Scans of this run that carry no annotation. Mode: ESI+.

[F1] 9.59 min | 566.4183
264.1940 290
265.1996 87
566.4170 999

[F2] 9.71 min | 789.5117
161.1296 66
188.0522 56
239.2455 53
259.2060 63
313.1756 107
313.2739 102
315.1960 55
351.2569 54
421.2600 65
497.3104 231
498.3080 74
531.2453 113
533.2750 58
589.4751 55
591.2643 111
719.4379 60
787.4987 557
789.5124 999

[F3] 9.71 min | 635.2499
188.0518 83
270.1485 88
341.2079 68
488.2213 66
489.2279 81
498.1972 189
532.2484 88
533.2175 484
534.2224 102
535.2228 66
545.2560 68
557.2162 66
559.2642 67
575.2321 63
589.2626 75
633.4017 85
633.4753 71
635.2501 999

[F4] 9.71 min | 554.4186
166.0666 61
242.2103 84
273.1792 77
278.2072 220
534.4872 79
551.2623 54
551.3314 53
552.2698 194
554.4185 999

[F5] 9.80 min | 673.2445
499.1897 290
500.1919 105
501.1877 88
514.2112 100
515.2147 29
516.2130 30
537.2043 76
538.2091 28
539.2026 44
555.2136 43
581.1939 37
599.2067 585
600.2092 208
601.2047 187
602.2042 45
614.2278 50
641.2156 41
673.2444 999

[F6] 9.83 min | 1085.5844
567.4171 28
581.3145 42
1047.6141 71
1048.6200 86
1049.6010 59
1050.6057 26
1081.6935 30
1083.5859 999
1083.7341 46
1085.5861 675

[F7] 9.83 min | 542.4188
109.1020 37
121.0989 29
189.1622 38
207.1759 47
224.2032 45
242.2120 76
243.2162 37
264.1912 176
265.2013 45
267.2754 32
540.4012 38
542.4191 999

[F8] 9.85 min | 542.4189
109.0993 18
183.1758 17
188.0524 11
224.1974 21
242.2109 41
264.1944 254
265.1979 52
301.2066 13
540.3537 19
542.4189 999

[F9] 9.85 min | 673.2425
157.1010 91
369.2513 417
370.2532 97
501.2018 70
514.2169 97
555.2136 82
556.2253 66
599.2039 566
600.2085 193
601.2013 183
602.2072 133
614.2297 183
615.2321 71
616.2310 194
671.1781 72
671.3011 71
671.4615 70
673.2427 999

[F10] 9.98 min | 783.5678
144.8514 30
159.1153 36
239.2372 45
293.2137 30
301.1391 59
313.2756 77
314.2760 34
349.2281 31
393.2973 999
394.3002 238
395.3029 80
413.2646 624
414.2709 116
415.2778 31
585.4435 32
587.4649 29
603.4641 38
781.5487 31

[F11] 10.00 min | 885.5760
281.2264 65
301.1466 75
353.1860 101
413.2646 318
414.2685 111
493.3641 92
495.3004 999
496.3050 484
497.3031 64
723.4879 53
881.6053 43
885.5745 108

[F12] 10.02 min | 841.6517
119.0865 68
189.0140 58
255.1644 66
291.1971 45
301.1411 95
313.2743 103
322.2457 49
366.2387 46
413.2664 999
414.2701 187
451.3755 725
452.3789 300
453.3833 44
534.2744 67
535.2686 159
839.3911 54
839.4498 45
839.5399 82

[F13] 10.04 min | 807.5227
301.1397 133
313.2762 143
413.2668 731
414.2704 494
415.2708 158
497.3069 381
498.3094 139
569.3270 260
637.3959 137
639.3676 257
640.3781 107
677.4177 90
680.4059 98
719.4330 371
720.4422 253
789.5094 120
805.5059 496
807.5198 999

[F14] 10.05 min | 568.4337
105.0690 69
216.1479 127
264.1922 185
273.1937 84
296.2595 142
433.2357 89
449.2075 102
469.2126 80
481.1722 139
503.2393 105
541.2344 162
542.2383 79
543.2436 131
544.2425 73
565.2835 85
566.2778 208
566.4714 79
568.4346 999

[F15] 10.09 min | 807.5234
301.0897 75
313.2726 135
314.2755 67
413.2636 108
423.1988 57
497.3069 226
498.3120 102
569.3298 242
570.3306 68
637.3904 111
677.4257 56
678.4304 80
679.4030 82
719.4319 476
720.4390 257
789.5145 98
805.5097 125
807.5236 999

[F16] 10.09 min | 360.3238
152.0504 41
360.3239 999

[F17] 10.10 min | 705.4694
197.1374 20
313.2744 20
503.3006 18
593.3714 25
594.3585 20
703.3348 23
703.3872 21
703.5351 35
703.6394 19
705.4693 999

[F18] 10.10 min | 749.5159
119.0827 50
161.1278 55
177.1232 46
241.1950 46
257.1907 43
259.2052 110
301.1381 106
313.2736 207
314.2753 40
349.2268 41
360.3244 68
413.2654 999
414.2699 255
431.2713 55
587.4595 76
589.4780 285
590.4798 111
745.4592 46

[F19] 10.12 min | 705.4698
172.1015 27
267.1399 25
303.2082 26
313.2714 41
411.2383 26
702.5159 39
703.4759 27
703.5182 51
705.4706 999

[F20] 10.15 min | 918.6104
117.0933 35
175.1298 22
179.1129 21
353.1808 21
357.1048 24
529.4420 34
547.3732 22
915.4604 23
918.6125 999

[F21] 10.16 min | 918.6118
115.0758 12
179.1104 20
186.1222 12
233.1732 19
275.1575 17
357.2437 12
538.2626 17
625.2617 12
626.2772 15
651.4205 21
915.4474 16
915.5809 12
916.4752 12
918.6110 999

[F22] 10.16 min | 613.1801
247.1048 102
273.2122 84
451.3493 92
460.2220 144
461.2312 233
462.2347 127
490.2262 74
513.1044 69
515.1689 75
519.2323 83
525.1249 197
527.1275 148
534.2632 112
585.1872 200
587.1879 181
588.1869 112
611.4269 75
613.1815 999

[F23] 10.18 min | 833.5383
193.1184 71
301.0928 100
313.2725 153
315.1051 117
371.1676 236
411.1997 73
443.1917 113
497.3052 341
569.3284 357
570.3289 101
577.2951 81
583.3441 141
611.3788 89
666.4191 70
787.4879 106
815.5300 130
816.5151 122
833.5395 999

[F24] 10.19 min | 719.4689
131.0875 36
153.1255 55
157.0997 39
162.0973 38
441.1259 39
465.2393 76
716.5222 50
717.3644 45
717.4946 42
719.4699 999

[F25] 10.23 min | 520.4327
166.0719 41
188.0517 52
224.1986 45
242.2117 107
264.1926 133
313.2779 43
517.3837 63
518.4160 650
520.4323 999

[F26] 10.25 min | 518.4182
188.0539 14
207.1703 11
264.1930 172
265.1985 55
515.4202 22
516.4310 10
518.4180 999

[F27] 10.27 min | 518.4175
165.1626 15
242.2135 27
261.1508 16
264.1936 183
265.1992 67
306.1560 23
459.3746 18
515.4182 73
516.4114 20
518.4172 999

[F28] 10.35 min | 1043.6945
217.1554 32
1039.6136 44
1040.6431 47
1041.6415 55
1043.6953 999

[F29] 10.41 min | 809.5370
313.2746 122
379.2468 80
425.1798 90
475.3320 99
497.3109 358
498.3145 188
544.4255 77
569.3272 227
613.4767 86
639.3720 220
679.4016 96
681.4162 565
682.4196 309
683.4274 102
721.4513 130
745.4887 153
807.5231 457
809.5361 999

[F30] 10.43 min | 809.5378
127.0435 96
313.2729 278
343.1352 147
425.1791 92
497.3082 494
498.3127 110
569.3279 169
570.3313 113
612.3893 89
639.3719 190
640.3776 126
679.4064 90
681.4191 745
682.4193 230
683.4164 124
745.4909 108
807.5226 438
809.5388 999

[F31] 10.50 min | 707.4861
91.0549 33
119.0857 39
127.0387 31
172.0973 66
187.1562 64
704.4479 35
705.4938 70
707.4849 999

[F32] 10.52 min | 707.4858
171.1148 24
313.2735 36
704.5383 27
704.7870 40
705.4988 66
707.4859 999

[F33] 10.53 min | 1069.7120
610.2679 50
1069.7106 999

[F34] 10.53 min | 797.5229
109.1014 83
161.1225 80
173.1206 85
175.1340 79
205.1450 84
239.2360 71
289.1913 79
313.2742 85
497.3130 89
543.3011 52
681.4149 147
682.4306 69
760.5564 53
781.5236 52
793.5434 99
794.5536 188
795.5001 249
797.5175 999

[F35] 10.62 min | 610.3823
135.0741 103
591.5121 77
607.3995 56
607.4484 54
610.3812 999

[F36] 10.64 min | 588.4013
173.1431 24
175.1457 22
185.1359 21
311.2567 72
335.2571 20
392.2390 27
515.3492 71
517.3591 24
546.3895 277
547.3933 60
548.3954 46
569.4642 23
570.4481 30
585.4278 26
586.4332 32
588.4017 999

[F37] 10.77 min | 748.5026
212.1478 250
257.2028 224
285.2413 243
745.4139 183
745.4864 269
746.4767 566
748.5089 999

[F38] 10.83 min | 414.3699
413.2658 114
413.3221 68
414.3711 999

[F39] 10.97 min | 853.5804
319.1881 83
320.1966 71
337.1889 170
375.2506 119
515.3755 252
516.3766 181
533.3765 151
577.3703 175
578.3657 145
579.3785 78
679.4690 64
791.5782 173
792.5795 122
809.5972 123
825.5435 73
849.5941 107
850.5438 85
853.5786 999

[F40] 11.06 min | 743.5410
97.0667 52
208.1310 45
261.2173 83
285.2385 112
307.2292 52
313.2747 140
335.2569 62
349.2083 52
387.2494 49
447.2860 66
497.3131 54
563.4596 53
740.5325 64
743.5411 999

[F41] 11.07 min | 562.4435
109.1005 56
260.2324 46
306.2150 60
335.2566 45
362.3074 47
502.4247 139
503.4228 45
545.4682 36
559.4121 44
560.4652 35
562.4429 999

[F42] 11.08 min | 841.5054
161.1177 110
201.1498 55
313.1911 91
547.3451 55
549.3624 85
589.3983 61
773.5150 999
774.5167 626
775.5159 180
776.5377 114
796.4980 64
839.5365 98

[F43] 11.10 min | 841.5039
237.1604 86
277.1945 59
417.2221 55
517.2751 61
604.4094 60
607.3973 84
773.5156 999
774.5198 657
775.5195 129
776.5349 74
795.5054 107
837.5385 66
838.6715 87
839.5690 120
839.6353 80

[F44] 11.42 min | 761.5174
99.0836 49
117.0904 71
145.0470 63
203.0490 57
239.2319 88
243.0807 78
284.2312 44
313.2702 101
321.2382 65
497.3112 278
498.3175 58
505.2792 76
519.2953 61
521.4543 62
757.5579 187
758.5585 251
759.5511 108
761.5160 999

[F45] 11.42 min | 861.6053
161.1218 86
233.1882 79
277.2104 106
281.2452 184
282.2481 90
365.1903 75
366.2014 90
467.8105 57
475.2936 75
621.2495 55
730.9747 90
857.6420 160
858.6686 99
859.5969 65
861.6065 999

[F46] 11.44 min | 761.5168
179.1104 71
191.1052 71
197.1335 37
239.2336 53
313.2728 101
321.2456 82
430.0878 55
447.2944 36
497.3082 117
498.3146 44
505.2757 114
757.5543 189
758.5673 268
758.6674 62
759.5599 94
761.5202 999

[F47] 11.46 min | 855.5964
281.2467 242
313.2833 41
319.1892 125
320.1975 47
337.2000 55
375.2504 97
515.3707 282
516.3778 71
533.3740 84
577.3697 165
578.3718 144
773.5234 45
793.5955 205
794.6029 102
795.5900 62
811.5994 56
812.6013 68
855.5941 999

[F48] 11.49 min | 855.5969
161.1357 101
190.1024 63
277.2131 82
281.2482 161
319.1867 190
320.1860 79
375.2529 85
391.2710 80
515.3730 191
516.3738 94
577.3714 169
578.3731 162
773.5091 77
793.6061 102
794.6002 165
811.6002 82
853.6415 111
855.5966 999

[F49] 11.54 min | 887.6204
99.0829 50
145.1206 48
175.1333 83
186.1212 68
219.1596 69
233.1786 66
307.2630 123
308.2634 106
447.2959 49
749.5101 92
750.5248 79
751.5286 49
781.5498 59
883.5770 73
883.6588 119
884.6722 105
885.4855 51
887.6212 999

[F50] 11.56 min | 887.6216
173.1148 89
175.1345 80
229.1441 107
307.2608 196
308.2641 69
309.2747 99
331.2229 81
353.1898 111
429.2731 79
505.3372 88
723.4895 96
749.5021 98
750.5253 125
839.5639 86
883.6647 100
884.6041 75
884.6797 150
887.6210 999

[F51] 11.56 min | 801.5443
233.1122 92
243.2073 91
295.1934 55
313.2752 233
314.2787 138
335.2584 148
525.2996 78
591.5012 151
798.5542 55
799.5193 102
801.5468 999

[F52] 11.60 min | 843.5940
161.1171 66
182.1283 78
191.1107 64
237.1604 111
269.2427 116
277.2182 67
281.0568 65
307.2617 83
308.2695 89
497.3104 66
773.5174 532
774.5222 368
775.5296 565
776.5378 228
777.5434 98
839.6353 196
841.5367 114
843.5978 999

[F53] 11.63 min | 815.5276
109.0295 35
115.0737 40
173.1323 46
245.0652 64
285.0913 72
539.3176 227
540.3229 80
541.3275 84
559.2820 139
560.2977 58
590.4787 35
677.4504 37
710.4553 49
749.5135 121
750.5204 63
781.5242 51
813.5239 46
815.5255 999

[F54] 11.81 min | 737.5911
243.1191 29
258.1632 26
303.1348 25
517.4641 27
734.5494 28
735.5057 21
737.5911 999

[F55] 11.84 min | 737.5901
161.1170 11
173.1172 12
243.1181 31
303.1404 35
735.3211 12
735.5395 32
737.5916 999

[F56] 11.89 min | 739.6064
243.1238 54
303.1463 27
736.4220 29
737.5093 29
737.5925 259
737.6745 27
739.6061 999

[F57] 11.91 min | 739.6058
243.1188 83
598.3865 25
736.4944 37
737.5936 191
739.6054 999

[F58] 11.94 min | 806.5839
172.0978 114
183.0991 119
319.1880 223
337.2005 95
447.3710 148
497.3103 145
515.3668 306
516.3734 161
533.3836 99
577.3704 225
743.5872 103
744.5864 172
761.5975 114
762.5979 105
802.5554 445
803.5572 299
804.5576 184
806.5845 999

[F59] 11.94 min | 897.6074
173.1136 74
233.1752 50
361.1914 83
498.3638 78
557.3745 320
607.3913 51
619.3881 150
620.3780 64
679.4618 77
763.5306 52
767.5300 74
835.5991 144
836.5984 55
837.6055 58
839.5620 56
854.6083 81
894.7271 55
897.6068 999

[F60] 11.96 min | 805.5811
319.1841 72
375.2485 90
497.3104 114
498.3161 82
515.3696 111
516.3641 92
533.3802 85
540.3477 53
577.3741 190
578.3724 42
743.5894 125
744.5829 107
761.5912 80
801.5482 170
802.5488 280
802.6907 43
803.5460 181
805.5808 999

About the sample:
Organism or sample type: Cyanobacteria
MS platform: maXis
Study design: A library of fractions from cyanobacterial collections was profiled by LC-MS/MS for natural product discovery on plates 32, 33 and 34. Runs are fractions of different collections plus solvent blanks; no experimental groups are compared.
Title: Cyanobacteria Plate 32 33 34
Tags: cyanobacterial extracts
